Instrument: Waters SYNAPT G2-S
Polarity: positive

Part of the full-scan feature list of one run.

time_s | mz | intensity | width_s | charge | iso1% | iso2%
1092 | 590.4224 | 4.0e2 | 32 | - | - | -
1092 | 816.6426 | 3.3e2 | 60 | - | - | -
1092 | 430.3884 | 3.2e2 | 28 | - | - | -
1097 | 824.7648 | 1.3e3 | 97 | - | - | -
1097 | 176.1070 | 8.5e2 | 72 | - | - | -
1097 | 415.2529 | 8.2e2 | 94 | - | - | -
1097 | 810.7531 | 8.2e2 | 82 | - | - | -
1097 | 220.1697 | 7.2e2 | 97 | - | - | -
1097 | 556.4411 | 6.8e2 | 179 | - | - | -
1097 | 175.1328 | 6.6e2 | 241 | - | - | -
1097 | 305.1570 | 4.7e2 | 60 | - | - | -
1101 | 214.2528 | 1.4e3 | 228 | - | - | -
1101 | 551.6370 | 7.1e2 | 28 | - | - | -
1101 | 283.0537 | 5.4e2 | 60 | - | - | -
1101 | 374.3408 | 4.2e2 | 65 | - | - | -
1101 | 539.1540 | 4.0e2 | 49 | - | - | -
1101 | 696.4341 | 4.0e2 | 45 | - | - | -
1101 | 602.5210 | 3.6e2 | 40 | - | - | -
1101 | 224.1745 | 3.4e2 | 35 | - | - | -
1106 | 309.2176 | 1.1e3 | 171 | - | - | -
1106 | 193.1451 | 8.0e2 | 134 | - | - | -
1106 | 689.2061 | 8.0e2 | 28 | - | - | -
1106 | 322.2114 | 7.2e2 | 219 | - | - | -
1106 | 821.7312 | 6.7e2 | 109 | - | - | -
1106 | 223.1795 | 6.0e2 | 37 | - | - | -
1106 | 418.0327 | 5.2e2 | 25 | - | - | -
1106 | 672.5249 | 4.9e2 | 77 | - | - | -
1106 | 793.6836 | 4.7e2 | 24 | - | - | -
1106 | 845.7004 | 4.3e2 | 45 | - | - | -
1106 | 149.0833 | 3.7e2 | 62 | - | - | -
1106 | 441.3204 | 3.3e2 | 37 | - | - | -
1109 | 343.0140 | 9.9e2 | 62 | - | - | -
1109 | 796.7367 | 9.8e2 | 130 | - | - | -
1109 | 170.1368 | 9.5e2 | 122 | - | - | -
1109 | 193.1430 | 6.2e2 | 24 | - | - | -
1109 | 787.6035 | 5.5e2 | 98 | - | - | -
1109 | 693.1867 | 4.9e2 | 32 | - | - | -
1109 | 137.1080 | 4.4e2 | 57 | - | - | -
1109 | 797.6365 | 2.5e2 | 49 | - | - | -
1114 | 751.2196 | 1.5e3 | 28 | - | - | -
1114 | 752.2323 | 1.4e3 | 97 | - | - | -
1114 | 237.2319 | 7.6e2 | 114 | - | - | -
1114 | 241.2352 | 6.1e2 | 126 | - | - | -
1114 | 259.2825 | 6.1e2 | 122 | - | - | -
1114 | 457.2728 | 4.8e2 | 32 | - | - | -
1114 | 459.2800 | 4.6e2 | 110 | - | - | -
1114 | 521.1338 | 3.0e2 | 37 | - | - | -
1114 | 191.0006 | 2.8e2 | 25 | - | - | -
1117 | 781.1542 | 9.8e2 | 73 | - | - | -
1117 | 504.1081 | 6.0e2 | 102 | - | - | -
1117 | 836.7458 | 5.1e2 | 37 | - | - | -
1117 | 413.2645 | 4.7e2 | 37 | - | - | -
1117 | 834.7524 | 4.7e2 | 121 | - | - | -
1117 | 165.1386 | 4.1e2 | 45 | - | - | -
1117 | 766.6881 | 3.8e2 | 70 | - | - | -
1117 | 373.0617 | 3.7e2 | 82 | - | - | -
1117 | 783.7193 | 3.7e2 | 24 | - | - | -
1117 | 847.7351 | 3.4e2 | 25 | - | - | -
1121 | 195.1856 | 1.3e3 | 301 | - | - | -
1121 | 239.1487 | 7.3e2 | 176 | - | - | -
1121 | 323.1941 | 6.5e2 | 28 | - | - | -
1121 | 178.1229 | 6.0e2 | 216 | - | - | -
1121 | 207.1502 | 5.8e2 | 69 | - | - | -
1121 | 341.3524 | 5.6e2 | 227 | - | - | -
1121 | 837.7612 | 5.3e2 | 167 | - | - | -
1121 | 431.0820 | 5.0e2 | 42 | - | - | -
1121 | 806.7156 | 4.8e2 | 60 | - | - | -
1121 | 401.2384 | 4.4e2 | 65 | - | - | -
1121 | 308.2322 | 4.4e2 | 28 | - | - | -
1121 | 305.1862 | 4.1e2 | 74 | - | - | -
1121 | 819.7909 | 4.1e2 | 81 | - | - | -
1121 | 814.6284 | 3.9e2 | 37 | - | - | -
1121 | 210.1735 | 3.7e2 | 28 | - | - | -
1121 | 161.0955 | 2.8e2 | 28 | - | - | -
1126 | 369.3834 | 1.0e3 | 296 | - | - | -
1126 | 723.5103 | 7.9e2 | 236 | - | - | -
1126 | 207.1854 | 5.5e2 | 142 | - | - | -
1126 | 292.1893 | 4.7e2 | 77 | - | - | -
1126 | 290.1750 | 4.4e2 | 65 | - | - | -
1126 | 119.0869 | 3.4e2 | 32 | - | - | -
1129 | 727.2228 | 1.0e3 | 57 | - | - | -
1129 | 170.1657 | 5.3e2 | 65 | - | - | -
1129 | 261.1953 | 4.9e2 | 150 | - | - | -
1129 | 764.2215 | 4.4e2 | 62 | - | - | -
1129 | 768.7017 | 4.3e2 | 40 | - | - | -
1129 | 137.0965 | 4.3e2 | 65 | - | - | -
1129 | 296.2953 | 4.3e2 | 49 | - | - | -
1129 | 628.4942 | 3.4e2 | 37 | - | - | -
1134 | 371.2267 | 1.1e3 | 179 | - | - | -
1134 | 763.2305 | 7.6e2 | 44 | - | - | -
1134 | 224.0596 | 6.6e2 | 64 | - | - | -
1134 | 432.2792 | 6.4e2 | 219 | - | - | -
1134 | 520.3317 | 5.5e2 | 53 | - | - | -
1134 | 780.7081 | 4.9e2 | 25 | - | - | -
1134 | 123.0554 | 3.5e2 | 40 | - | - | -
1134 | 280.1936 | 3.3e2 | 28 | - | - | -
1134 | 578.1253 | 2.4e2 | 45 | - | - | -
1138 | 803.2320 | 9.2e2 | 20 | - | - | -
1138 | 234.1849 | 6.6e2 | 236 | - | - | -
1138 | 820.7451 | 6.2e2 | 20 | - | - | -
1138 | 325.2113 | 6.1e2 | 49 | - | - | -
1138 | 184.1815 | 6.1e2 | 69 | - | - | -
1138 | 281.1873 | 4.9e2 | 90 | - | - | -
1138 | 119.0849 | 3.5e2 | 37 | - | - | -
1138 | 268.3006 | 3.2e2 | 42 | - | - | -
1138 | 833.7329 | 3.1e2 | 82 | - | - | -
1138 | 834.7320 | 3.1e2 | 45 | - | - | -
1142 | 752.2338 | 1.5e3 | 198 | 1 | 33 | -
1142 | 348.3256 | 1.5e3 | 120 | - | - | -
1142 | 174.0905 | 5.7e2 | 89 | - | - | -
1142 | 309.1898 | 5.3e2 | 138 | - | - | -
1142 | 607.3902 | 4.5e2 | 92 | - | - | -
1142 | 817.6657 | 3.8e2 | 32 | - | - | -
1142 | 831.6747 | 3.7e2 | 69 | - | - | -
1142 | 369.4276 | 3.7e2 | 118 | - | - | -
1142 | 546.3982 | 3.4e2 | 65 | - | - | -
1142 | 178.1434 | 2.7e2 | 32 | - | - | -
1146 | 727.2298 | 1.0e3 | 52 | - | - | -
1146 | 711.2111 | 6.8e2 | 45 | - | - | -
1146 | 195.1250 | 6.7e2 | 24 | - | - | -
1146 | 343.2952 | 5.9e2 | 162 | - | - | -
1146 | 837.7767 | 5.4e2 | 28 | - | - | -
1146 | 570.4582 | 4.8e2 | 94 | - | - | -
1146 | 577.5278 | 4.5e2 | 25 | - | - | -
1146 | 101.0601 | 4.2e2 | 130 | - | - | -
1146 | 109.1016 | 3.5e2 | 89 | - | - | -
1146 | 166.1081 | 3.4e2 | 49 | - | - | -
1146 | 804.2251 | 3.0e2 | 28 | - | - | -
1146 | 541.2609 | 2.7e2 | 20 | - | - | -
1149 | 182.1735 | 7.1e2 | 53 | - | - | -
1149 | 487.5091 | 7.0e2 | 25 | - | - | -
1149 | 323.1963 | 6.4e2 | 65 | - | - | -
1149 | 476.3064 | 5.7e2 | 65 | - | - | -
1149 | 324.3256 | 5.5e2 | 381 | - | - | -
1149 | 151.0968 | 5.4e2 | 259 | - | - | -
1149 | 468.3862 | 5.3e2 | 69 | - | - | -
1149 | 794.7247 | 4.7e2 | 77 | - | - | -
1149 | 371.3254 | 3.5e2 | 28 | - | - | -
1149 | 765.2208 | 3.4e2 | 117 | - | - | -
1149 | 584.4779 | 2.9e2 | 33 | - | - | -
1154 | 182.1906 | 8.9e2 | 100 | - | - | -
1154 | 608.3851 | 5.6e2 | 216 | - | - | -
1154 | 786.6048 | 5.3e2 | 42 | - | - | -
1154 | 754.6892 | 4.8e2 | 24 | - | - | -
1154 | 381.2514 | 4.2e2 | 40 | - | - | -
1154 | 788.6110 | 4.0e2 | 33 | - | - | -
1154 | 270.3155 | 3.1e2 | 45 | - | - | -
1154 | 783.1536 | 2.9e2 | 25 | - | - | -
1158 | 780.1415 | 1.0e3 | 45 | - | - | -
1158 | 417.0373 | 6.0e2 | 40 | - | - | -
1158 | 324.2310 | 3.8e2 | 77 | - | - | -
1158 | 318.2784 | 3.1e2 | 37 | - | - | -
1158 | 523.6023 | 2.7e2 | 28 | - | - | -
1162 | 388.3952 | 8.1e2 | 37 | - | - | -
1162 | 376.3558 | 5.5e2 | 139 | - | - | -
1162 | 198.9902 | 4.3e2 | 251 | - | - | -
1162 | 740.4665 | 3.8e2 | 94 | - | - | -
1162 | 370.3878 | 3.5e2 | 28 | - | - | -
1162 | 235.1809 | 3.4e2 | 69 | - | - | -
1162 | 380.2979 | 3.4e2 | 21 | - | - | -
1162 | 549.4829 | 3.0e2 | 53 | - | - | -
1166 | 242.2840 | 9.8e2 | 137 | - | - | -
1166 | 782.1452 | 8.0e2 | 125 | - | - | -
1166 | 388.2541 | 5.6e2 | 82 | - | - | -
1166 | 690.1978 | 5.4e2 | 93 | - | - | -
1166 | 809.7341 | 4.9e2 | 28 | - | - | -
1166 | 313.3207 | 4.3e2 | 170 | - | - | -
1166 | 665.4595 | 3.6e2 | 28 | - | - | -
1166 | 236.2013 | 3.4e2 | 82 | - | - | -
1166 | 590.4200 | 2.9e2 | 25 | - | - | -
1166 | 151.1233 | 2.5e2 | 50 | - | - | -
1171 | 327.2009 | 1.3e3 | 175 | - | - | -
1171 | 139.9147 | 5.8e2 | 137 | - | - | -
1171 | 297.0476 | 5.4e2 | 25 | - | - | -
1171 | 710.2132 | 4.9e2 | 28 | - | - | -
1171 | 218.1079 | 4.5e2 | 162 | - | - | -
1171 | 711.2030 | 4.4e2 | 45 | - | - | -
1171 | 351.0993 | 4.0e2 | 53 | - | - | -
1171 | 457.2725 | 3.9e2 | 48 | - | - | -
1171 | 836.7697 | 3.7e2 | 73 | - | - | -
1171 | 391.3411 | 3.5e2 | 82 | - | - | -
1171 | 191.0003 | 2.8e2 | 41 | - | - | -
1171 | 441.3219 | 2.5e2 | 28 | - | - | -
1174 | 347.1840 | 5.2e2 | 90 | - | - | -
1174 | 375.2151 | 5.1e2 | 69 | - | - | -
1174 | 165.1389 | 4.9e2 | 20 | - | - | -
1174 | 652.4071 | 4.8e2 | 129 | - | - | -
1174 | 816.6423 | 3.8e2 | 37 | - | - | -
1178 | 707.1372 | 8.1e2 | 20 | - | - | -
1178 | 810.7461 | 6.8e2 | 89 | - | - | -
1178 | 306.3032 | 6.1e2 | 41 | - | - | -
1178 | 250.1898 | 4.9e2 | 37 | - | - | -
1178 | 315.1788 | 4.5e2 | 85 | - | - | -
1178 | 696.4356 | 4.4e2 | 210 | - | - | -
1178 | 611.3582 | 4.2e2 | 41 | - | - | -
1178 | 499.1497 | 3.8e2 | 37 | - | - | -
1178 | 468.3924 | 3.8e2 | 44 | - | - | -
1178 | 513.4147 | 3.4e2 | 25 | - | - | -
1178 | 178.1431 | 2.9e2 | 28 | - | - | -
1182 | 271.1519 | 6.4e2 | 44 | - | - | -
1182 | 413.2629 | 5.2e2 | 60 | - | - | -
1182 | 540.4441 | 4.7e2 | 155 | - | - | -
1182 | 149.0824 | 3.9e2 | 97 | - | - | -
1182 | 709.1247 | 3.2e2 | 65 | - | - | -
1182 | 311.2668 | 3.1e2 | 45 | - | - | -
1182 | 238.1807 | 3.0e2 | 40 | - | - | -
1182 | 166.1343 | 2.8e2 | 32 | - | - | -
1182 | 252.2080 | 2.8e2 | 57 | - | - | -
1186 | 848.7530 | 8.4e2 | 48 | - | - | -
1186 | 796.7421 | 6.2e2 | 28 | 1 | 54 | -
1186 | 274.1710 | 5.2e2 | 32 | - | - | -
1186 | 600.4706 | 4.5e2 | 89 | - | - | -
1186 | 615.1746 | 3.4e2 | 28 | - | - | -
1186 | 732.5457 | 2.7e2 | 45 | - | - | -
1191 | 779.1379 | 1.0e3 | 20 | - | - | -
1191 | 804.2306 | 8.5e2 | 61 | 1 | 58 | -
1191 | 723.5033 | 6.6e2 | 37 | - | - | -
1191 | 309.2143 | 6.0e2 | 25 | - | - | -
1191 | 788.6081 | 4.5e2 | 85 | - | - | -
1191 | 262.1799 | 3.6e2 | 41 | - | - | -
1191 | 379.1897 | 3.0e2 | 41 | - | - | -
1191 | 179.1184 | 2.8e2 | 35 | - | - | -
1191 | 137.1077 | 2.6e2 | 45 | - | - | -
1191 | 781.7003 | 2.4e2 | 45 | - | - | -
1194 | 305.1565 | 1.1e3 | 82 | - | - | -
1194 | 781.1476 | 1.1e3 | 85 | - | - | -
1194 | 328.2102 | 6.9e2 | 134 | - | - | -
1194 | 820.7235 | 4.2e2 | 41 | - | - | -
1194 | 108.0683 | 3.1e2 | 37 | - | - | -
1199 | 129.1023 | 4.8e2 | 37 | - | - | -
1199 | 849.7847 | 4.5e2 | 44 | - | - | -
1199 | 831.6854 | 4.0e2 | 57 | - | - | -
1199 | 226.1439 | 3.8e2 | 68 | - | - | -
1199 | 248.0583 | 3.1e2 | 28 | - | - | -
1199 | 628.4974 | 2.9e2 | 57 | - | - | -
1199 | 135.0795 | 2.3e2 | 40 | - | - | -
1203 | 388.3918 | 1.1e3 | 17 | - | - | -
1203 | 665.4539 | 4.7e2 | 32 | - | - | -
1203 | 520.3305 | 4.5e2 | 117 | - | - | -
1203 | 320.2933 | 3.8e2 | 68 | - | - | -
1203 | 477.3005 | 3.3e2 | 41 | - | - | -
1203 | 371.3256 | 3.3e2 | 68 | - | - | -
1203 | 730.5584 | 2.4e2 | 28 | - | - | -
1206 | 822.7427 | 6.3e2 | 65 | - | - | -
1206 | 335.1674 | 4.7e2 | 68 | - | - | -
1206 | 376.3553 | 4.4e2 | 77 | - | - | -
1206 | 165.1388 | 2.7e2 | 20 | - | - | -
1211 | 239.1477 | 7.7e2 | 72 | - | - | -
1211 | 362.3693 | 5.9e2 | 153 | - | - | -
1211 | 170.1291 | 5.5e2 | 68 | - | - | -
1211 | 808.7369 | 4.6e2 | 218 | - | - | -
1211 | 423.2204 | 3.6e2 | 60 | - | - | -
1211 | 193.1698 | 3.5e2 | 77 | - | - | -
1211 | 268.3000 | 3.3e2 | 73 | - | - | -
1211 | 277.1901 | 2.9e2 | 32 | - | - | -
1214 | 505.0992 | 3.6e2 | 32 | - | - | -
1214 | 181.1578 | 3.4e2 | 57 | - | - | -
1214 | 836.7505 | 3.4e2 | 44 | - | - | -
1219 | 658.5121 | 4.7e2 | 37 | - | - | -
1219 | 399.2541 | 4.7e2 | 32 | - | - | -
1219 | 483.2166 | 4.3e2 | 82 | - | - | -
1219 | 373.2184 | 3.6e2 | 20 | - | - | -
1219 | 372.0638 | 3.1e2 | 40 | - | - | -
1219 | 523.6001 | 2.3e2 | 32 | - | - | -
1223 | 349.1839 | 5.8e2 | 195 | - | - | -
1223 | 552.6354 | 4.0e2 | 109 | - | - | -
1223 | 176.1283 | 4.0e2 | 77 | - | - | -
1223 | 707.1391 | 3.7e2 | 24 | - | - | -
1223 | 502.3738 | 3.2e2 | 41 | - | - | -
1223 | 335.1255 | 2.7e2 | 52 | - | - | -
1227 | 459.4801 | 8.0e2 | 24 | - | - | -
1227 | 489.3178 | 5.8e2 | 32 | - | - | -
1227 | 280.1899 | 5.6e2 | 150 | - | - | -
1227 | 561.3727 | 5.1e2 | 17 | - | - | -
1227 | 371.0999 | 4.2e2 | 105 | - | - | -
1227 | 499.1549 | 3.8e2 | 37 | - | - | -
1227 | 846.6430 | 2.8e2 | 65 | - | - | -
1227 | 311.1154 | 2.2e2 | 37 | - | - | -
1231 | 600.4623 | 6.0e2 | 52 | - | - | -
1231 | 297.2161 | 4.6e2 | 105 | - | - | -
1231 | 614.4804 | 4.2e2 | 33 | - | - | -
1231 | 104.1072 | 4.2e2 | 24 | - | - | -
1231 | 349.3280 | 3.3e2 | 80 | - | - | -
1234 | 388.3967 | 5.5e2 | 32 | - | - | -
1234 | 751.5680 | 4.1e2 | 24 | - | - | -
1234 | 380.2934 | 3.8e2 | 85 | - | - | -
1234 | 821.7396 | 3.4e2 | 28 | - | - | -
1234 | 210.1753 | 3.3e2 | 73 | - | - | -
1234 | 551.5003 | 3.1e2 | 41 | - | - | -
1234 | 681.4873 | 2.2e2 | 25 | - | - | -
1239 | 155.0874 | 7.3e2 | 85 | - | - | -
1239 | 296.2931 | 4.3e2 | 60 | - | - | -
1239 | 629.3082 | 3.9e2 | 73 | - | - | -
1239 | 669.2070 | 3.0e2 | 37 | - | - | -
1239 | 761.3883 | 3.0e2 | 73 | - | - | -
1239 | 792.6700 | 2.9e2 | 28 | - | - | -
1239 | 823.7648 | 2.7e2 | 33 | - | - | -
1239 | 764.2067 | 2.3e2 | 40 | - | - | -
1243 | 117.1137 | 5.6e2 | 44 | - | - | -
1243 | 120.9824 | 4.5e2 | 57 | - | - | -
1243 | 796.7430 | 3.5e2 | 73 | - | - | -
1243 | 340.3954 | 2.8e2 | 35 | - | - | -
1243 | 179.1171 | 2.7e2 | 37 | - | - | -
1247 | 804.2424 | 1.4e3 | 183 | - | - | -
1247 | 664.4467 | 6.1e2 | 32 | - | - | -
1247 | 750.5595 | 4.3e2 | 85 | - | - | -
1247 | 753.2373 | 4.1e2 | 170 | - | - | -
1247 | 395.1670 | 3.5e2 | 73 | - | - | -
1247 | 564.3615 | 3.0e2 | 44 | - | - | -
1251 | 538.1624 | 8.8e2 | 268 | - | - | -
1251 | 556.4456 | 4.2e2 | 24 | - | - | -
1251 | 611.3546 | 3.3e2 | 37 | - | - | -
1251 | 496.4198 | 2.8e2 | 15 | - | - | -
1251 | 370.3859 | 2.6e2 | 57 | - | - | -
1256 | 564.3561 | 3.6e2 | 105 | - | - | -
1256 | 389.1935 | 3.5e2 | 45 | - | - | -
1256 | 504.1036 | 3.5e2 | 28 | - | - | -
1256 | 505.0990 | 2.6e2 | 32 | - | - | -
1256 | 184.1715 | 2.5e2 | 37 | - | - | -
1259 | 846.7428 | 4.2e2 | 93 | - | - | -
1259 | 709.1272 | 4.0e2 | 20 | - | - | -
1259 | 211.1803 | 3.7e2 | 32 | - | - | -
1259 | 296.2951 | 3.6e2 | 45 | - | - | -
1263 | 763.2221 | 8.3e2 | 53 | - | - | -
1263 | 497.2374 | 6.3e2 | 33 | - | - | -
1263 | 222.1701 | 5.3e2 | 108 | - | - | -
1263 | 837.7529 | 4.6e2 | 32 | - | - | -
1267 | 752.2404 | 1.3e3 | 44 | - | - | -
1267 | 133.0638 | 1.2e3 | 215 | - | - | -
1267 | 283.0495 | 6.1e2 | 92 | - | - | -
1267 | 193.1469 | 5.4e2 | 65 | - | - | -
1267 | 849.7572 | 5.4e2 | 48 | - | - | -
1267 | 693.1814 | 5.3e2 | 32 | - | - | -
1267 | 489.0541 | 5.2e2 | 93 | - | - | -
1267 | 357.2394 | 5.1e2 | 65 | - | - | -
1267 | 349.1809 | 5.0e2 | 33 | - | - | -
1267 | 600.4699 | 4.4e2 | 57 | - | - | -
1267 | 324.3236 | 3.9e2 | 50 | - | - | -
1267 | 702.4090 | 3.7e2 | 32 | - | - | -
1267 | 237.0763 | 3.2e2 | 40 | - | - | -
1267 | 849.4443 | 3.0e2 | 24 | - | - | -
1267 | 520.1379 | 2.8e2 | 20 | - | - | -
1267 | 262.1812 | 2.8e2 | 45 | - | - | -
1271 | 346.3119 | 6.7e2 | 28 | - | - | -
1271 | 252.1697 | 5.6e2 | 40 | - | - | -
1271 | 848.7816 | 5.2e2 | 41 | - | - | -
1271 | 261.1952 | 3.5e2 | 53 | - | - | -
1271 | 526.4317 | 3.1e2 | 81 | - | - | -
1271 | 329.1936 | 3.1e2 | 57 | - | - | -
1271 | 431.0866 | 2.5e2 | 52 | - | - | -
1276 | 261.1328 | 1.1e3 | 37 | - | - | -
1276 | 577.3686 | 5.4e2 | 138 | - | - | -
1276 | 241.2355 | 4.2e2 | 85 | - | - | -
1276 | 129.1029 | 4.0e2 | 98 | - | - | -
1276 | 658.5110 | 3.5e2 | 32 | - | - | -
1276 | 499.1545 | 3.3e2 | 28 | - | - | -
1276 | 283.2628 | 2.9e2 | 65 | - | - | -
1279 | 689.1958 | 9.4e2 | 158 | - | - | -
1279 | 357.0695 | 7.6e2 | 28 | - | - | -
1279 | 305.1596 | 7.0e2 | 37 | - | - | -
1279 | 366.1601 | 5.4e2 | 150 | - | - | -
1279 | 631.1104 | 5.0e2 | 198 | - | - | -
1279 | 430.0897 | 4.6e2 | 44 | - | - | -
1279 | 795.7193 | 3.6e2 | 20 | - | - | -
1279 | 101.0592 | 3.2e2 | 17 | - | - | -
1279 | 207.1495 | 3.1e2 | 53 | - | - | -
1284 | 363.3099 | 7.8e2 | 65 | - | - | -
1284 | 608.3857 | 5.0e2 | 113 | - | - | -
1284 | 231.2489 | 4.7e2 | 61 | - | - | -
1284 | 504.1075 | 4.2e2 | 57 | - | - | -
1284 | 694.1803 | 3.8e2 | 73 | - | - | -
1284 | 740.4620 | 3.6e2 | 32 | - | - | -
1284 | 665.4560 | 3.1e2 | 25 | - | - | -
1284 | 144.9274 | 3.0e2 | 40 | - | - | -
1284 | 816.6366 | 2.5e2 | 37 | - | - | -
1287 | 836.7661 | 6.0e2 | 53 | - | - | -
1287 | 259.2827 | 4.1e2 | 85 | - | - | -
1287 | 271.1524 | 3.9e2 | 50 | - | - | -
1287 | 246.1256 | 3.7e2 | 52 | - | - | -
1287 | 319.2836 | 3.4e2 | 157 | - | - | -
1287 | 652.4114 | 3.3e2 | 37 | - | - | -
1287 | 318.2780 | 3.1e2 | 28 | - | - | -
1287 | 119.0874 | 2.6e2 | 28 | - | - | -
1291 | 497.2321 | 8.5e2 | 48 | - | - | -
1291 | 848.7550 | 7.9e2 | 24 | - | - | -
1291 | 483.2191 | 4.6e2 | 130 | - | - | -
1291 | 228.1025 | 3.8e2 | 45 | - | - | -
1291 | 782.7202 | 3.8e2 | 106 | - | - | -
1291 | 817.6500 | 3.6e2 | 40 | - | - | -
1291 | 292.1907 | 3.3e2 | 97 | - | - | -
1291 | 821.7379 | 3.2e2 | 60 | - | - | -
1291 | 546.3976 | 3.2e2 | 37 | - | - | -
1291 | 233.1615 | 3.0e2 | 48 | - | - | -
1296 | 693.1744 | 7.4e2 | 125 | - | - | -
1296 | 541.2726 | 7.0e2 | 32 | - | - | -
1296 | 600.4633 | 4.0e2 | 48 | - | - | -
1299 | 429.2450 | 6.0e2 | 25 | - | - | -
1299 | 824.7734 | 3.7e2 | 48 | - | - | -
1299 | 335.1264 | 3.7e2 | 37 | - | - | -
1299 | 284.0254 | 3.6e2 | 60 | - | - | -
